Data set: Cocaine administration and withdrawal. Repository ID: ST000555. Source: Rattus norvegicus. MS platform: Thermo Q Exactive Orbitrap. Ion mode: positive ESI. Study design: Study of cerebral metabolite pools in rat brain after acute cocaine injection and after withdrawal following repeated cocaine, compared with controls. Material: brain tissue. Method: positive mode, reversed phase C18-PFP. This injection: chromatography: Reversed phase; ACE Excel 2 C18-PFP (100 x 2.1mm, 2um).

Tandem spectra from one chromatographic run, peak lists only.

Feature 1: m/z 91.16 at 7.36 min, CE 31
73.02|100.0.

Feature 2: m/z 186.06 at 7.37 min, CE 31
170.03|100.0,169.11|51.4,168.26|25.3,167.06|54.8,158.08|4.3,157.23|11.4,153.04|3.5,151.16|7.3,149.12|3.6,143.13|14.9,142.42|5.7,141.04|3.6,140.10|7.1,139.10|14.6,125.10|3.7,123.16|12.1,120.13|12.0,111.12|5.1,110.19|29.4,104.05|11.4,95.05|10.7,77.08|6.4.

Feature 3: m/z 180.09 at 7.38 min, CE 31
163.06|100.0,161.99|62.7,161.14|28.8,152.07|21.6,150.91|47.2,147.95|4.9,147.00|13.1,145.09|5.3,138.17|4.2,135.14|24.6,134.14|80.7,133.06|88.4,132.26|8.8,123.11|4.2,121.12|3.4,105.06|6.3.

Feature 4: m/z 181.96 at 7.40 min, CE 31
165.09|3.2,163.96|43.7,163.25|18.6,154.12|3.7,149.06|3.3,136.05|6.1,135.11|42.1,134.15|100.0,133.12|49.4.

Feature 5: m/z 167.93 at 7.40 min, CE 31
151.14|18.5,150.00|100.0,149.15|62.6,140.11|18.9,139.10|26.3,138.30|3.3,135.00|6.2,131.32|3.8,126.03|4.2,125.11|11.5,123.08|13.6,122.12|9.0,121.09|33.1,120.06|5.0,111.13|3.7,109.09|4.8,107.20|7.6,105.17|5.2.

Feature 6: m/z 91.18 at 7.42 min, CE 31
73.07|100.0.

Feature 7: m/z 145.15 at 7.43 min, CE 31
127.05|100.0,126.27|5.9,103.12|4.6,102.00|11.5,99.11|22.8,98.25|5.0,86.17|4.1,85.07|53.8.

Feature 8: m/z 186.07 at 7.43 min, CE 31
170.01|100.0,169.12|54.9,168.19|22.4,167.08|57.0,158.13|3.9,157.14|13.2,152.97|3.4,151.13|5.6,149.14|5.9,142.98|18.0,142.21|3.4,140.16|6.4,139.17|14.9,138.12|3.3,123.15|9.5,120.07|11.0,111.19|5.8,110.11|33.8,104.14|10.8,95.05|9.9,77.04|6.9.

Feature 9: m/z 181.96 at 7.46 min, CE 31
165.11|3.8,163.97|33.8,163.25|15.6,162.04|3.5,154.08|4.3,148.93|4.8,136.10|7.1,135.10|46.6,134.14|100.0,133.12|48.0.

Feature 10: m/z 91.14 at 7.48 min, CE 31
73.11|100.0,63.11|3.0.

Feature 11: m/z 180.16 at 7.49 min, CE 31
163.07|100.0,162.02|48.6,161.05|14.4,153.21|3.2,152.08|15.0,151.07|23.7,148.99|3.0,147.92|4.2,146.95|5.0,145.15|4.6,135.10|24.0,134.11|92.7,133.07|78.9,105.19|3.1.

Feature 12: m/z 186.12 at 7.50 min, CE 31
170.11|100.0,169.10|53.1,168.33|22.6,167.07|48.3,158.27|3.3,157.20|9.9,151.16|7.2,149.06|3.6,142.94|18.1,140.12|4.9,139.12|10.7,123.21|10.7,120.14|11.9,111.12|3.5,110.13|28.3,104.07|11.4,95.14|9.0,77.08|5.6.
